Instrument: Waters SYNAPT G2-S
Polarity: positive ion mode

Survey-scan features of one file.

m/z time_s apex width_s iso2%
86.012 37 2.0e2 10 -
200.145 38 2.1e2 16 -
179.059 38 1.9e2 13 -
114.957 38 1.8e2 9 -
158.968 38 2.1e2 7 -
158.092 38 1.8e2 9 -
136.070 38 1.5e2 10 -
147.069 38 1.1e2 7 -
219.051 41 4.5e2 6 -
180.944 41 1.9e2 9 -
171.096 41 1.7e2 9 -
115.002 41 1.6e2 7 -
103.949 41 1.2e2 6 -
140.996 42 4.3e2 6 -
114.961 42 3.2e2 11 -
163.036 42 2.0e2 8 -
124.966 42 1.8e2 9 -
89.066 42 1.0e2 7 -
250.117 43 1.1e2 9 -
191.140 44 5.1e2 4 -
230.888 44 3.4e2 5 -
139.962 44 1.6e2 12 -
126.980 45 3.3e2 5 -
136.917 46 3.2e2 7 -
191.914 46 2.1e2 8 -
138.959 46 1.8e2 6 -
179.059 46 2.4e2 5 -
131.076 46 2.0e2 14 -
232.944 46 1.8e2 10 -
141.930 47 1.6e2 41 -
116.925 47 1.1e2 4 -
98.964 48 3.4e2 4 -
139.958 48 2.8e2 7 -
272.878 49 1.9e2 6 -
131.998 49 1.9e2 14 -
174.124 49 1.7e2 11 -
171.146 50 6.5e2 10 -
199.177 50 2.3e2 24 -
293.112 50 2.1e2 13 -
171.144 50 4.1e2 5 -
192.936 50 3.1e2 3 -
207.983 50 1.7e2 9 -
219.054 51 4.3e2 13 -
176.979 51 2.9e2 5 -
98.979 51 2.7e2 11 -
140.956 51 2.6e2 8 -
140.063 51 2.5e2 7 -
114.957 51 2.1e2 4 -
100.951 53 5.5e2 7 -
301.077 53 4.9e2 9 -
200.143 53 4.3e2 7 -
122.054 53 3.4e2 7 -
284.236 53 3.3e2 5 -
214.140 53 1.1e2 8 -
94.960 54 1.1e2 8 -
413.276 55 1.9e2 11 -
158.969 55 1.8e2 11 -
86.011 55 1.7e2 5 -
183.110 55 3.6e2 6 -
166.955 55 2.6e2 6 -
97.984 55 1.1e2 4 -
285.244 56 2.0e2 12 -
93.968 57 1.5e2 26 -
120.007 57 1.2e2 5 -
286.895 57 9.6e1 4 -
134.020 57 7.6e1 5 -
214.915 57 5.0e2 3 -
120.005 57 2.5e2 4 -
104.003 58 4.8e2 4 -
109.963 58 2.7e2 8 -
178.907 58 1.7e2 3 -
137.959 58 8.4e2 4 -
161.092 58 4.4e2 8 -
145.030 58 2.9e2 11 -
92.960 58 2.4e2 11 -
105.028 58 1.9e2 19 -
284.295 59 3.9e2 3 -
191.916 59 2.5e2 10 -
261.131 59 1.4e2 3 -
184.990 59 6.0e2 4 -
78.978 59 2.9e2 6 -
194.951 60 2.0e2 14 -
192.938 61 2.6e2 13 -
214.915 61 4.6e2 2 -
154.975 61 4.5e2 3 -
182.958 61 3.8e2 9 -
138.959 61 3.2e2 9 -
230.886 61 2.4e2 17 -
188.942 61 2.2e2 11 -
163.035 61 2.1e2 4 -
191.938 62 6.7e2 11 -
140.996 62 3.7e2 6 -
116.969 62 3.7e2 7 -
183.109 62 3.7e2 10 -
86.012 62 3.4e2 7 -
100.926 62 3.1e2 19 -
197.125 62 3.0e2 11 -
176.980 62 3.0e2 8 -
145.949 62 2.6e2 6 -
112.965 62 2.4e2 15 -
